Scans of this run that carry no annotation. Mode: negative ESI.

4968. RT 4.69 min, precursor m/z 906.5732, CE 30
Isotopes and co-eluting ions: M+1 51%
499.291/100 | 498.288/71 | 500.289/70 | 297.118/52 | 501.289/19 | 502.290/7 | 409.189/5

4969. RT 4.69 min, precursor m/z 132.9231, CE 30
115.920/100 | 132.923/41 | 100.933/22

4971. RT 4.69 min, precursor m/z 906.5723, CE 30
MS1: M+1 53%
498.288/100 | 499.291/26 | 500.289/14

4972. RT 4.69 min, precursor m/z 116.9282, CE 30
116.928/100 | 99.926/1 | 73.029/1

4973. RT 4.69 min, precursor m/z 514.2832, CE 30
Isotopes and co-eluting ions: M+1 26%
514.282/100 | 122.976/1

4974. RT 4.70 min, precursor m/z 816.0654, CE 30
407.277/100 | 408.282/20 | 406.267/18 | 405.263/11

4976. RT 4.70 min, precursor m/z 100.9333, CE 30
100.933/100 | 73.029/1

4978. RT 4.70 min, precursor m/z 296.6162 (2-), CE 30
296.616/100 | 96.960/3 | 496.273/3 | 497.278/1

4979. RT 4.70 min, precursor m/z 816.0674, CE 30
407.278/100 | 408.282/21 | 406.267/15 | 405.264/9

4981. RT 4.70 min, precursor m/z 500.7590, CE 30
297.118/100

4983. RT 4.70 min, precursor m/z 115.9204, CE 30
115.920/100 | 99.926/5

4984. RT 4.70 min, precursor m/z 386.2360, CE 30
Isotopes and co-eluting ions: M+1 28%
386.236/100 | 386.133/1 | 386.367/1

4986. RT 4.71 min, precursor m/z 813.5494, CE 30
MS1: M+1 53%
405.263/100 | 407.278/32 | 406.267/9

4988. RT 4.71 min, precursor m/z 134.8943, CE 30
134.894/100 | 134.866/5 | 134.922/1

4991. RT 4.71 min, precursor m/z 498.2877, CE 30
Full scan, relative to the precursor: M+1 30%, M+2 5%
498.288/100 | 55.366/4

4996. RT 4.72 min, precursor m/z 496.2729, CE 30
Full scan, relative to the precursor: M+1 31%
496.272/100 | 496.463/1 | 496.082/1 | 496.119/1

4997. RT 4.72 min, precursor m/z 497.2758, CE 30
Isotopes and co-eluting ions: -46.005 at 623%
497.276/100 | 496.273/48 | 496.368/1 | 497.085/1

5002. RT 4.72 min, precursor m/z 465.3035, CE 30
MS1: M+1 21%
465.303/100 | 96.960/7

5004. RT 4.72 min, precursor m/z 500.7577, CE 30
297.117/100

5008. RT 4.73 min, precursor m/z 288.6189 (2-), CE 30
288.619/100 | 96.960/3 | 480.278/3 | 481.283/1

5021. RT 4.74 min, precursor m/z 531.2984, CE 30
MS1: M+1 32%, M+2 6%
531.298/100 | 59.034/4

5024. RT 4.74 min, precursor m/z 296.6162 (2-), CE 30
298.117/100 | 296.616/54 | 96.960/31 | 497.275/25 | 496.272/10 | 498.274/8 | 298.618/5 | 134.895/5 | 243.114/4

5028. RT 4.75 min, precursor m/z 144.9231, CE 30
100.933/100

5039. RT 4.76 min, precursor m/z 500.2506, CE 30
297.118/100

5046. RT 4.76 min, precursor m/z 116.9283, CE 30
116.928/100 | 99.926/1 | 73.029/1

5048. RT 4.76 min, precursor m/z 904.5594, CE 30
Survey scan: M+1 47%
498.288/100 | 499.292/9 | 496.271/6

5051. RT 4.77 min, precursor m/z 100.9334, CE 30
100.933/100 | 73.029/1

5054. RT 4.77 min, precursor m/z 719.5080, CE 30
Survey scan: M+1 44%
313.237/100

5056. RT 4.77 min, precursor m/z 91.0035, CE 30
44.998/100

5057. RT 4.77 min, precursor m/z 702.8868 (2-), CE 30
296.616/100 | 297.118/20 | 295.608/5

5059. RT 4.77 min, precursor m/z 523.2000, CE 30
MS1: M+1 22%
152.995/100 | 116.928/96 | 437.266/47 | 96.960/38 | 443.301/19 | 78.959/12 | 477.314/8 | 114.934/8 | 80.965/7 | 442.297/6 | 171.006/5 | 441.285/5 | 87.009/5 | 164.072/4

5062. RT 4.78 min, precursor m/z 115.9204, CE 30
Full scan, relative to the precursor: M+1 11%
115.920/100 | 99.926/6

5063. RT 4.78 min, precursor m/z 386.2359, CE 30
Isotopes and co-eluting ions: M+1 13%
386.236/100 | 386.367/1 | 386.131/1

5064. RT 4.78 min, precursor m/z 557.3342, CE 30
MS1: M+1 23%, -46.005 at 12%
557.333/100 | 61.927/4 | 297.117/1 | 513.288/1 | 499.282/1 | 419.318/1 | 511.195/1 | 329.247/1

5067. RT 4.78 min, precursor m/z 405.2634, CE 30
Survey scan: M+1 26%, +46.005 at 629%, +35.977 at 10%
405.263/100 | 405.403/1 | 405.122/1 | 405.151/1 | 405.375/1

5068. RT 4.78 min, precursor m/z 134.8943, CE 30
134.894/100 | 134.867/3 | 134.922/1

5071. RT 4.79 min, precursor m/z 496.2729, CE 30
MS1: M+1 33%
496.272/100 | 496.464/1 | 496.081/1 | 496.120/1

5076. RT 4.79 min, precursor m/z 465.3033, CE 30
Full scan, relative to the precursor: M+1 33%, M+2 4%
465.303/100 | 96.960/7

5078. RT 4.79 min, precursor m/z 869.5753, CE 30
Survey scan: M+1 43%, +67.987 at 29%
463.305/100 | 464.309/5

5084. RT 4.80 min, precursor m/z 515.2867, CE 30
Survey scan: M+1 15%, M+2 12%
515.289/100 | 57.255/2 | 57.144/1

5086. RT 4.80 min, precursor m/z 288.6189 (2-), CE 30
288.619/100 | 96.960/3 | 480.278/2 | 481.284/1

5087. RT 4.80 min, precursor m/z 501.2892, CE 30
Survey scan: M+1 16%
501.290/100 | 297.118/6 | 298.116/1 | 463.304/1 | 457.296/1

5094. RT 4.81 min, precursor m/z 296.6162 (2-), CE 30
298.117/100 | 296.616/58 | 96.960/30 | 497.275/23 | 496.272/10 | 498.273/7 | 134.894/5

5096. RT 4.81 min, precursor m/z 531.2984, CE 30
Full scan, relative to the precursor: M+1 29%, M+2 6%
531.297/100 | 59.034/4 | 59.030/1

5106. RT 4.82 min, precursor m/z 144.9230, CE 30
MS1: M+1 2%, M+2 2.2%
100.933/100

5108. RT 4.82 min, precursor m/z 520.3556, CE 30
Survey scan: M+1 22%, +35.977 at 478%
520.355/100 | 130.087/8 | 131.090/2 | 121.029/1

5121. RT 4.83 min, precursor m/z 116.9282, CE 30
116.928/100 | 99.926/2 | 73.029/1

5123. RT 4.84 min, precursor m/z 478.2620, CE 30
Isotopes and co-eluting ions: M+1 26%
478.258/100 | 448.306/1 | 152.996/1 | 171.006/1 | 73.029/1

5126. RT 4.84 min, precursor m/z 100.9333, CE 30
100.933/100 | 73.029/1

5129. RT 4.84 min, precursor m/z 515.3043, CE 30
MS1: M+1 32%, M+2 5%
453.299/100 | 471.311/96

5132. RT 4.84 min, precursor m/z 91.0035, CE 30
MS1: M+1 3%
44.998/100

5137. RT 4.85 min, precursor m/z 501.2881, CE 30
297.118/100 | 439.276/43 | 298.117/17

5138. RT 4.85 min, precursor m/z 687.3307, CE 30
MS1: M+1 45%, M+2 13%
687.329/100 | 687.640/1 | 687.016/1 | 687.575/1

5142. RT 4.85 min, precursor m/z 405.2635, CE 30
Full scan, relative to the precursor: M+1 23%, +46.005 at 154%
405.263/100 | 361.273/1

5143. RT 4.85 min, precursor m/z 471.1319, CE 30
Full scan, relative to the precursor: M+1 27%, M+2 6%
116.928/100 | 184.954/16 | 198.934/13 | 126.949/12 | 154.944/12 | 170.939/11 | 100.933/10 | 471.131/9 | 305.121/6 | 256.939/6 | 409.131/6 | 384.050/6 | 142.944/4 | 453.122/4 | 194.939/4

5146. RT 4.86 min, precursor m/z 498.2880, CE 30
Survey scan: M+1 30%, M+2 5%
498.288/100 | 55.366/4

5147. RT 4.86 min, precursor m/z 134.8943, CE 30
134.894/100 | 134.867/3 | 134.922/1 | 134.915/1

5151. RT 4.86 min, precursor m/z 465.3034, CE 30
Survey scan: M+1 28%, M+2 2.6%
465.303/100 | 96.960/7

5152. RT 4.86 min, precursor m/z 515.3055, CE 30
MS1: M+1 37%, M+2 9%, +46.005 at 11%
471.311/100 | 453.300/89

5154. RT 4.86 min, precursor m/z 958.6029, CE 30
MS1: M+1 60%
552.331/100 | 553.336/6

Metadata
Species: Mus musculus
MS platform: Thermo Orbitrap Exploris 120
Study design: Young mice were gavaged with sodium fluoride at low or high dose or with saline for 8 weeks to test how fluoride affects the intestinal barrier and gut microbiota. Ileal contents were profiled by untargeted metabolomics to link metabolite changes to barrier and cytoskeleton effects.
Preparation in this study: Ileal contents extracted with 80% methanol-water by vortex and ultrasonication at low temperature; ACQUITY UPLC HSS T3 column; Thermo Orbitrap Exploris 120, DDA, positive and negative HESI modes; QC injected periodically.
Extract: 80% methanol-water
Time: 8 weeks
Strain: C57BL/6J
Material: ileal contents
Treatment: sodium fluoride (gavage)
Dose: 24 mg/kg
Title: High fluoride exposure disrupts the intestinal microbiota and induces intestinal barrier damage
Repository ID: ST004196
